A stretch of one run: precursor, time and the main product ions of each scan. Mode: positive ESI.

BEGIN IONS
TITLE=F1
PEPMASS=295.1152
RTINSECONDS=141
105.069 17
111.082 11
112.040 11
123.079 11
127.078 10
137.097 10
163.111 11
174.090 10
177.091 13
195.096 10
195.121 16
221.118 13
235.147 11
239.136 16
251.128 11
253.072 17
258.085 13
276.159 11
276.195 16
279.121 25
293.109 21
295.115 100
END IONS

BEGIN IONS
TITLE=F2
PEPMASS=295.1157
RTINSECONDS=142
109.061 27
121.100 47
137.093 30
149.060 31
165.088 26
173.136 26
185.057 24
185.094 34
187.094 25
205.085 28
215.068 28
219.074 28
223.127 52
231.083 31
233.111 40
241.061 24
253.102 29
253.140 57
277.104 33
279.118 54
293.099 59
295.117 100
END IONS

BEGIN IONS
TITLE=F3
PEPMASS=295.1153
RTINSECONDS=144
107.084 27
120.078 15
133.110 13
135.114 15
149.058 13
157.101 15
161.133 18
171.115 18
177.093 14
190.050 26
191.098 14
194.123 21
205.093 15
213.091 15
219.105 17
248.164 17
276.195 15
278.145 13
278.176 29
279.126 18
293.105 14
295.117 100
END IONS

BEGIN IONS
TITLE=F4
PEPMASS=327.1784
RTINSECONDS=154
121.104 6
130.078 5
136.075 5
137.098 5
151.077 4
153.086 4
161.097 6
179.108 5
181.088 4
183.090 7
185.092 5
189.091 6
191.077 7
207.143 5
211.107 5
234.061 4
261.141 6
307.119 5
307.149 5
310.172 5
325.162 45
327.178 100
END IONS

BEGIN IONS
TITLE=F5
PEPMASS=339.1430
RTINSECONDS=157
113.038 15
116.070 14
125.062 12
137.092 13
145.100 17
147.081 14
151.040 21
165.087 13
173.093 17
175.074 12
175.114 12
177.093 12
177.131 17
199.186 13
207.097 13
213.088 15
321.126 40
321.161 16
323.152 22
337.124 15
337.159 19
339.142 100
END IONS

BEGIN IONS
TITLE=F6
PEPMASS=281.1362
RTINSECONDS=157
108.051 8
119.087 12
120.081 12
124.084 9
135.080 11
137.068 7
145.101 8
149.096 12
159.118 7
161.091 7
173.137 10
187.112 7
194.113 7
204.047 15
208.134 7
213.066 9
216.063 7
244.164 8
262.178 10
265.142 8
279.123 13
281.135 100
END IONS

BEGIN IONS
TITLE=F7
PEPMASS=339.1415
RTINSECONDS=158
97.063 12
121.066 13
123.078 15
135.077 21
138.091 18
139.078 16
141.053 15
157.101 13
173.092 12
175.099 12
183.101 12
195.062 13
207.101 18
213.126 12
227.115 12
279.158 12
281.101 16
320.175 14
323.142 19
337.127 17
337.159 23
339.142 100
END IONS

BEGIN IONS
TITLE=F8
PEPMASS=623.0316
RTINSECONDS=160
125.992 5
269.936 5
287.948 5
289.944 7
329.958 5
331.954 13
349.967 4
351.960 8
353.954 4
393.969 25
395.967 5
413.976 14
415.974 12
455.988 25
457.982 5
475.994 26
477.990 40
540.006 100
541.008 12
558.017 34
559.021 4
623.034 84
END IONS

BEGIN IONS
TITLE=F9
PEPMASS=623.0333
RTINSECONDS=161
125.990 5
287.946 6
289.942 11
290.928 5
291.938 6
331.952 13
351.961 9
353.953 6
373.963 5
393.968 26
413.975 17
415.973 16
455.986 23
457.986 7
475.993 23
477.989 45
478.985 6
540.006 100
541.008 12
558.016 39
559.018 5
623.032 99
END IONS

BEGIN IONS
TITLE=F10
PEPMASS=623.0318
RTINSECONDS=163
269.935 5
289.944 8
290.926 5
329.958 5
331.952 13
333.950 5
351.960 10
373.967 4
391.973 4
393.972 23
395.964 4
413.976 14
415.973 16
455.988 21
457.985 8
475.993 27
477.989 41
478.992 5
540.006 100
541.010 12
558.017 35
623.034 96
END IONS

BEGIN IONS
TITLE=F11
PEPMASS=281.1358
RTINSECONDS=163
99.080 11
107.082 10
119.087 11
120.078 16
125.057 8
145.067 8
145.098 24
147.077 19
151.076 9
159.116 15
161.060 8
163.113 9
174.095 8
175.110 10
178.124 9
179.049 9
218.115 8
221.114 10
239.127 13
262.144 12
279.121 11
281.137 100
END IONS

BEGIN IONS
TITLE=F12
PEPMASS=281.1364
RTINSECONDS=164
97.066 5
99.044 6
108.049 5
109.066 6
119.085 9
125.058 7
133.099 10
143.080 4
145.101 9
149.065 4
149.095 5
161.094 8
166.090 6
177.094 8
188.111 5
189.090 5
201.086 5
204.046 4
205.126 6
262.145 6
279.120 9
281.137 100
END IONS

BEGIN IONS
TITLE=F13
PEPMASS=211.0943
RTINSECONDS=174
105.065 3
109.063 3
114.094 2
118.070 3
121.100 5
124.970 2
126.024 3
129.044 3
136.082 3
137.055 4
139.043 3
140.049 10
159.032 3
163.022 3
167.059 25
173.100 3
175.108 3
179.026 3
185.071 100
186.073 11
187.072 2
211.094 8
END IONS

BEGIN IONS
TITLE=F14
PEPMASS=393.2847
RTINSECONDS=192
95.049 46
95.084 38
107.084 63
109.103 54
119.084 60
121.103 52
133.102 38
135.118 83
147.118 100
159.113 54
161.093 42
161.130 56
175.148 53
177.163 45
183.106 38
187.147 68
203.178 52
233.150 45
285.217 40
303.232 52
377.152 48
391.172 47
END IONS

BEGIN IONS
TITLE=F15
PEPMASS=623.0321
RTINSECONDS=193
247.934 4
269.936 4
287.948 4
289.944 6
325.197 6
331.954 11
333.949 4
351.959 7
353.956 6
393.970 19
413.977 16
415.972 11
455.988 20
457.980 6
475.993 22
477.990 39
478.986 5
540.006 100
541.011 10
558.017 33
559.017 5
623.032 88
END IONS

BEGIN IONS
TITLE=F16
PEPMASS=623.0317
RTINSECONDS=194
269.938 5
287.948 6
289.946 7
290.927 4
325.198 8
329.961 4
331.954 13
351.959 9
373.964 4
393.970 23
395.965 5
413.978 13
415.973 12
455.986 20
457.983 6
475.993 24
477.990 38
478.988 5
540.007 100
541.006 11
558.017 33
623.032 86
END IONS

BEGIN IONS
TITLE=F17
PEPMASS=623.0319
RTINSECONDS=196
274.932 4
287.944 6
289.940 6
290.926 4
329.957 5
331.950 14
351.959 10
353.955 5
393.970 24
395.967 5
413.975 14
415.971 13
455.987 20
457.980 7
475.992 22
477.989 36
478.985 5
540.005 100
541.006 10
558.017 33
559.018 5
623.031 89
END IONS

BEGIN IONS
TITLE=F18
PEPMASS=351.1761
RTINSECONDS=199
119.083 13
125.059 9
132.077 8
133.102 8
135.085 10
137.056 11
145.101 9
151.075 9
157.097 10
159.087 13
166.084 8
183.118 9
185.130 14
191.067 8
191.104 16
203.105 8
293.133 12
304.170 10
305.129 8
317.143 8
349.161 26
351.176 100
END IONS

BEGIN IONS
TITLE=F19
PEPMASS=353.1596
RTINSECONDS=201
119.085 29
147.113 22
149.094 17
159.082 17
165.089 18
171.118 25
173.094 18
175.070 18
187.107 22
189.129 26
215.139 16
217.089 17
257.158 19
289.139 17
290.173 17
301.137 22
309.168 25
335.187 18
337.157 17
351.148 35
351.178 100
353.161 52
END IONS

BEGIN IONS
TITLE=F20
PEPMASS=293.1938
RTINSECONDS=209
138.126 5
156.139 6
177.165 3
187.109 3
193.072 5
194.085 8
202.126 3
212.094 16
213.099 3
219.176 3
230.106 100
231.110 6
232.108 3
234.100 3
239.108 5
248.116 92
249.120 9
253.122 8
257.117 34
258.122 7
271.137 5
275.131 7
END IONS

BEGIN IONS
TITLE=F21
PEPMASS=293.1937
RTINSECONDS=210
109.102 5
135.117 5
138.126 7
151.108 4
156.139 9
175.114 4
187.146 4
191.113 4
194.087 5
202.125 4
212.095 10
230.107 95
231.109 12
239.106 5
248.116 100
249.120 13
253.121 5
257.117 27
262.097 5
271.129 6
275.125 7
277.142 4
END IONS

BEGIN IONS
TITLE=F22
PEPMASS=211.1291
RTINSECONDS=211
105.034 47
106.039 11
107.052 9
107.082 7
111.082 7
117.040 8
121.110 9
136.076 7
143.082 10
147.084 6
148.010 10
148.034 7
149.060 100
149.096 21
151.038 7
167.085 7
170.073 8
193.120 10
194.085 7
195.138 7
203.185 8
207.090 7
END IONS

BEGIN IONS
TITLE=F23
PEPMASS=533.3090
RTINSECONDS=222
99.047 9
109.100 10
123.079 11
151.078 10
161.095 13
171.116 17
173.096 9
183.104 10
193.125 12
203.102 10
207.137 13
211.150 10
221.117 14
227.106 10
229.116 10
247.131 10
281.140 9
351.189 16
515.255 10
515.301 19
531.256 12
533.305 100
END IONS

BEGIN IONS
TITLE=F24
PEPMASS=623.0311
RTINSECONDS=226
204.974 5
269.938 7
287.948 5
289.942 7
290.928 5
331.953 12
351.959 8
353.958 6
393.968 27
395.966 6
411.982 5
413.976 14
415.975 12
455.987 24
457.983 6
475.993 25
477.988 39
478.986 5
540.004 95
541.005 12
558.016 35
623.029 100
END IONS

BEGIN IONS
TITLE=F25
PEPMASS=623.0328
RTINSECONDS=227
269.935 5
289.942 8
290.927 6
329.957 6
331.954 13
333.948 5
351.961 11
373.963 6
393.970 23
395.967 5
413.977 19
415.971 16
455.987 22
457.983 7
475.993 23
477.988 43
478.985 5
540.005 100
541.008 14
558.017 34
559.019 5
623.032 90
END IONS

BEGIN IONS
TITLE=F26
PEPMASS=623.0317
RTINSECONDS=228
269.934 5
289.942 10
290.929 5
311.948 5
331.952 15
351.961 9
352.943 5
353.953 7
373.960 6
393.969 31
413.976 15
415.972 13
455.988 20
457.982 9
475.992 26
477.987 43
478.984 7
540.003 100
541.009 11
558.015 34
559.014 5
623.029 89
END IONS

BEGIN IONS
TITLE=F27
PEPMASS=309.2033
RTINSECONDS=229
107.091 9
109.064 6
109.099 10
123.082 12
131.085 6
147.122 6
149.131 7
150.098 7
159.082 6
159.117 6
161.095 6
161.127 8
163.076 7
173.097 10
183.120 7
189.168 6
199.147 7
207.103 6
257.150 6
291.199 9
307.156 7
309.205 100
END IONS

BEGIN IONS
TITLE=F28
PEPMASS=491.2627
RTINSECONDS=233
131.086 26
147.116 25
159.120 34
163.109 22
165.090 20
165.130 19
171.117 26
173.095 23
173.129 23
183.115 16
185.131 20
191.109 16
199.112 24
201.092 17
205.123 18
213.131 20
239.141 17
275.109 15
489.215 17
489.250 23
489.273 27
491.260 100
END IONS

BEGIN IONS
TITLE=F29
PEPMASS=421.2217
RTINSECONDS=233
105.072 24
109.100 31
123.079 20
149.094 29
159.079 22
173.094 24
185.135 21
189.091 31
197.133 30
209.124 31
233.118 21
265.155 24
321.150 21
321.192 21
323.198 24
377.225 26
385.180 22
401.191 26
405.232 22
419.202 46
419.232 47
421.216 100
END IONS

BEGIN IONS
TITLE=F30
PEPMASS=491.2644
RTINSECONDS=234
109.101 17
119.085 23
121.102 16
123.080 19
133.100 24
145.101 35
149.095 17
161.096 20
165.089 22
173.133 28
177.089 17
185.093 19
187.145 17
199.109 19
199.150 16
203.108 18
225.128 18
229.156 19
245.155 24
473.249 24
489.251 20
491.261 100
END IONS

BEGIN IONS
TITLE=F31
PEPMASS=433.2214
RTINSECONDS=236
107.084 32
121.102 30
133.097 30
145.100 53
153.055 28
155.083 34
159.082 34
171.115 40
173.095 37
185.133 27
189.127 26
195.114 24
197.132 50
199.147 38
203.106 24
209.134 27
215.142 51
243.138 41
333.187 31
351.199 53
431.201 36
433.216 100
END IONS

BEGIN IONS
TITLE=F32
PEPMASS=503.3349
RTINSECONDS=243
121.100 67
131.086 57
137.094 59
145.099 92
161.094 68
161.129 62
173.097 76
173.132 60
175.077 61
175.110 100
177.092 88
185.132 75
187.113 86
187.149 63
197.133 79
199.152 75
205.123 57
215.142 73
217.121 68
233.154 71
255.141 59
257.156 61
END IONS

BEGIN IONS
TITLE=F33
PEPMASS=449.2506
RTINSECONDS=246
99.044 21
107.086 31
131.084 20
135.118 30
145.101 36
147.115 20
157.099 18
159.078 20
159.116 24
161.096 18
163.110 20
173.098 24
177.089 22
179.107 18
189.090 18
201.168 19
213.125 21
215.107 18
387.207 19
405.223 24
447.227 37
449.246 100
END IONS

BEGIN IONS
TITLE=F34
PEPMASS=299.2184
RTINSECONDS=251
97.053 7
102.093 4
107.085 4
111.044 5
139.072 100
140.073 4
147.061 4
151.073 39
152.078 5
153.089 32
154.087 7
159.116 6
165.096 4
169.105 4
170.116 4
189.067 4
189.087 4
205.125 4
213.127 5
213.144 5
227.145 4
268.134 4
END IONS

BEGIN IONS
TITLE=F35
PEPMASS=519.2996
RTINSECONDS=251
121.102 39
123.081 35
133.101 53
145.103 40
147.118 34
159.118 53
163.113 35
171.118 44
173.093 41
173.133 55
175.112 42
181.124 35
185.096 34
189.165 41
191.103 35
201.127 35
205.086 36
277.163 37
329.169 37
501.286 36
501.323 36
517.278 100
END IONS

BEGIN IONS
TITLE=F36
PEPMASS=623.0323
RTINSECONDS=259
269.940 5
289.945 7
291.938 4
311.950 5
331.955 13
333.951 4
351.959 9
352.946 4
393.970 29
395.969 4
413.975 16
415.973 14
455.990 21
457.985 7
475.994 26
477.991 41
478.990 5
540.007 100
541.009 13
558.017 32
559.019 5
623.030 83
END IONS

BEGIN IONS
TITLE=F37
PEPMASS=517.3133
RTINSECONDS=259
107.083 62
121.102 67
133.101 85
135.081 59
143.085 63
145.102 70
159.115 74
163.110 64
173.095 89
187.149 57
191.109 83
213.090 70
213.130 70
215.107 59
231.137 58
237.126 79
267.169 64
453.268 61
501.271 88
515.257 76
515.298 100
515.343 70
END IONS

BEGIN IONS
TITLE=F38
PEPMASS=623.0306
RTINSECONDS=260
125.992 5
269.936 7
289.942 9
290.926 6
291.939 6
331.953 14
351.959 10
353.952 6
373.968 5
393.971 27
395.968 5
413.975 18
415.971 15
455.985 21
457.981 6
475.992 28
477.987 39
540.005 100
541.007 14
558.016 35
559.018 5
623.029 84
END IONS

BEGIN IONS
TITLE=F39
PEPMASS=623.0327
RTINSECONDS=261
287.944 7
289.943 6
290.927 5
331.953 13
349.964 5
351.959 10
353.955 6
373.964 5
391.976 5
393.969 25
395.964 5
413.975 15
415.971 17
455.986 23
457.983 8
475.993 23
477.989 42
478.987 6
540.005 100
541.010 9
558.015 36
623.031 91
END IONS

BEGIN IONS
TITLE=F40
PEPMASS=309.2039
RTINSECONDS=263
109.034 5
109.100 6
124.039 5
133.102 8
135.116 6
147.079 8
147.118 6
149.092 5
159.116 9
175.116 11
179.109 6
187.150 6
199.112 10
217.206 6
220.062 5
233.115 5
251.062 6
267.108 6
282.071 7
289.193 6
307.150 10
309.205 100
END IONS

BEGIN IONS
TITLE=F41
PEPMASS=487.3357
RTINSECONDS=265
107.087 9
119.084 15
121.104 9
123.083 12
133.101 19
145.102 10
159.115 14
165.093 12
171.114 12
173.098 9
173.130 10
175.111 13
175.144 10
177.094 10
183.117 9
187.146 22
189.125 10
201.125 11
203.147 10
233.154 11
469.329 15
487.341 100
END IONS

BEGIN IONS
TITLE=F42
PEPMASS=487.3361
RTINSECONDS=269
95.087 30
119.086 36
121.098 26
133.100 30
135.115 27
145.102 34
159.117 33
161.132 30
171.116 32
173.132 29
175.147 48
185.131 26
187.147 60
203.141 48
205.157 43
215.141 25
221.154 62
245.151 26
249.148 31
451.321 38
469.331 41
487.340 100
END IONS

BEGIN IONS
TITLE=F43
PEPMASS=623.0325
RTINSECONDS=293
287.946 5
289.944 7
290.927 5
291.939 5
331.954 12
351.959 10
352.948 4
353.957 5
373.966 4
393.971 22
395.965 5
413.977 15
415.972 14
455.986 18
457.985 9
475.991 21
477.989 42
478.991 4
540.006 100
541.009 12
558.016 34
623.031 81
END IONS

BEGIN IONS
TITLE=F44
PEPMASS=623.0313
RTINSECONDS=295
247.932 4
269.938 5
289.944 5
311.949 4
329.957 4
331.953 13
351.962 7
353.954 4
373.963 6
393.971 21
395.965 4
413.977 16
415.970 14
455.988 18
457.981 5
475.994 19
477.987 37
478.987 5
540.006 100
541.008 11
558.015 30
623.032 94
END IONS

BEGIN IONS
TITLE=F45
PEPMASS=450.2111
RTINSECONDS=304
105.068 28
107.086 15
123.120 14
133.103 21
137.097 13
151.035 12
157.098 18
159.118 18
160.110 14
161.131 17
163.153 11
175.143 16
188.144 100
189.147 14
206.150 17
207.107 11
229.155 11
238.179 12
270.144 23
330.174 42
390.187 84
450.206 84
END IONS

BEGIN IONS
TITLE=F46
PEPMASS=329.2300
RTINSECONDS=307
107.087 4
109.105 4
118.000 2
126.061 2
133.098 6
149.094 2
159.084 3
194.112 3
195.116 2
207.069 3
207.115 4
209.135 11
217.087 2
221.083 2
223.089 3
240.109 5
250.130 3
253.125 4
255.074 2
295.126 4
309.200 2
329.229 100
END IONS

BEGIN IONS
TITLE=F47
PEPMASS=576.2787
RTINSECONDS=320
109.063 13
121.103 9
131.084 8
139.074 28
203.180 8
214.159 13
215.161 8
230.190 8
254.188 13
272.202 29
332.228 13
336.194 29
337.201 12
396.215 26
397.218 9
456.236 71
457.239 20
458.246 9
516.255 100
517.263 30
537.282 10
576.276 62
END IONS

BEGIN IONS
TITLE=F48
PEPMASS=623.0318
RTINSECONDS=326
240.176 13
393.974 5
413.977 4
415.975 4
442.221 5
455.989 5
476.003 5
477.989 13
502.246 8
540.007 44
541.008 6
558.017 13
562.262 32
563.263 9
623.032 100
END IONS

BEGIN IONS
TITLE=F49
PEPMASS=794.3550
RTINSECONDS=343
155.083 3
210.136 3
222.126 3
292.207 24
293.208 5
301.184 2
352.228 12
353.229 2
494.253 3
513.328 3
513.355 3
515.344 2
554.270 4
614.290 6
615.300 3
674.320 16
675.314 8
676.326 3
734.336 34
735.339 16
736.346 6
794.359 100
END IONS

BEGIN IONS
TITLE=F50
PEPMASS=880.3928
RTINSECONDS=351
107.086 2
181.098 2
249.189 2
318.220 12
319.226 7
323.197 2
378.239 13
379.244 7
438.262 4
460.247 2
520.270 2
580.298 2
640.302 2
641.309 3
700.324 7
701.339 2
760.351 18
761.354 5
820.373 36
821.374 15
822.387 4
880.395 100
END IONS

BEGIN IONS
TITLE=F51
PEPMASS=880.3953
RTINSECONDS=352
143.083 3
181.101 3
184.071 4
195.111 2
318.218 13
319.220 3
378.243 13
379.243 5
396.261 2
438.267 4
439.270 3
520.268 4
580.293 5
640.310 6
700.322 4
760.354 11
761.350 5
762.367 3
820.374 34
821.376 15
822.384 6
880.397 100
END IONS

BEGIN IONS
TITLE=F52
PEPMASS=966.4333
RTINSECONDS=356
155.083 2
175.105 2
178.092 2
188.148 2
344.232 4
404.258 9
405.270 3
464.275 5
495.331 2
524.298 2
726.345 3
786.359 2
787.379 2
788.395 2
846.397 6
847.400 4
848.391 2
906.407 21
907.342 2
907.410 14
908.404 5
966.426 100
END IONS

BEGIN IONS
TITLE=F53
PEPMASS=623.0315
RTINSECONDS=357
287.948 5
289.944 9
291.939 5
311.946 5
329.959 5
331.954 15
333.949 5
351.961 11
353.955 6
373.963 4
393.971 26
395.965 5
413.975 15
415.975 15
455.987 22
457.981 8
475.994 23
477.989 36
540.006 100
541.007 13
558.017 33
623.032 86
END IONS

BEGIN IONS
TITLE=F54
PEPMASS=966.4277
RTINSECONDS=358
121.100 2
131.090 2
157.097 2
163.147 2
188.147 2
344.238 4
345.243 2
404.264 4
405.263 4
464.274 5
465.283 3
524.308 2
606.299 2
726.353 3
786.369 3
787.378 3
846.388 7
847.383 7
906.413 22
907.417 10
908.415 3
966.428 100
END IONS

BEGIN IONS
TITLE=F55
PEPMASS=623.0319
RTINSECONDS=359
269.936 4
287.947 4
289.941 7
331.951 13
351.956 10
352.941 4
373.962 4
391.975 4
393.968 22
395.963 4
413.975 15
415.969 15
455.985 17
457.980 6
475.990 19
476.995 4
477.987 38
540.004 100
541.007 13
558.014 25
559.018 3
623.029 99
END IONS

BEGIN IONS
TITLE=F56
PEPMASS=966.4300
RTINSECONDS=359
123.082 3
131.089 3
209.151 3
265.181 4
267.161 3
344.247 5
404.258 4
464.271 3
464.297 4
465.287 4
479.262 3
496.303 3
511.342 5
786.363 4
787.357 3
846.388 5
847.389 5
906.401 27
907.408 12
908.416 7
963.504 3
966.426 100
END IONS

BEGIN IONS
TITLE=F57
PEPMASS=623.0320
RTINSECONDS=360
289.944 8
290.925 4
311.949 4
329.956 5
331.954 13
351.961 10
353.952 5
373.963 5
393.969 21
411.978 4
413.980 14
415.970 16
455.986 17
457.984 6
475.994 22
477.988 34
478.992 6
540.008 100
541.011 10
558.018 30
559.022 4
623.032 75
END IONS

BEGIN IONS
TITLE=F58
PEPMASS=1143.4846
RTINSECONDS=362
109.066 4
205.124 5
217.118 4
237.106 4
263.138 5
271.199 5
305.175 5
328.319 6
344.321 4
359.239 5
391.149 5
435.232 5
461.266 6
492.336 4
581.316 5
622.018 4
623.358 4
903.413 4
1024.454 6
1083.453 19
1084.467 13
1143.486 100
END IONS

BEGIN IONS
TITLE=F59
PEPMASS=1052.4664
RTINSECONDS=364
135.083 2
206.103 3
221.134 2
263.081 2
307.172 2
346.332 10
347.331 2
371.261 3
430.272 3
449.259 2
490.289 2
550.305 3
551.314 2
569.341 2
601.345 2
873.415 2
932.424 6
933.432 7
992.449 22
993.440 9
994.459 4
1052.464 100
END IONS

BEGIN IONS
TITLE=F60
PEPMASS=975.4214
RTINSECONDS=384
105.073 7
207.117 6
221.118 6
257.142 5
353.221 7
354.233 5
413.256 6
425.305 5
453.305 5
473.262 7
474.273 7
499.241 5
533.293 7
669.363 4
676.319 5
795.355 9
796.345 7
855.375 14
915.397 37
916.402 13
917.412 5
975.419 100
END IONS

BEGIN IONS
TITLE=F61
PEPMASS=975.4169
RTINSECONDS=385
117.073 4
161.096 4
178.079 4
181.103 4
319.191 5
353.222 9
354.235 4
413.248 4
414.253 4
433.287 4
473.265 13
474.268 6
503.372 5
511.340 4
532.282 4
534.294 4
735.339 6
855.383 10
856.379 5
915.399 23
916.411 14
975.420 100
END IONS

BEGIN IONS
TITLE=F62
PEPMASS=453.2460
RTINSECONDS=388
95.087 7
105.072 6
107.085 5
135.086 5
139.075 15
145.099 7
157.086 100
158.090 12
175.108 6
175.147 6
185.134 7
187.149 10
199.097 47
199.154 5
200.093 6
201.166 5
225.152 6
233.151 7
281.096 9
283.211 5
437.333 6
453.250 19
END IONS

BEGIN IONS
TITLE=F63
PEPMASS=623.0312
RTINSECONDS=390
269.936 6
287.944 5
289.941 6
311.948 4
331.953 10
351.962 8
353.962 5
393.971 25
395.962 5
411.981 5
413.978 18
415.970 15
455.988 20
457.985 5
475.994 24
477.989 46
478.994 5
494.006 5
540.007 100
541.009 9
558.019 33
623.034 93
END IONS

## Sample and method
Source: Atta texana
Mass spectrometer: maXis
Study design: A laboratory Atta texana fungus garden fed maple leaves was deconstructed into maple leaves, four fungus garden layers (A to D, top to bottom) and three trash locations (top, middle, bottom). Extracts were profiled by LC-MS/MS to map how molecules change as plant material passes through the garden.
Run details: extract: dichloromethane-methanol (2:1); material: fungus garden; method: C18 reversed phase LC, maXis Q-TOF, ESI positive; setting: fungus garden layer D
Study: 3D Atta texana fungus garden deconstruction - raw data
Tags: Atta texana, Fungus-growing Atta texana
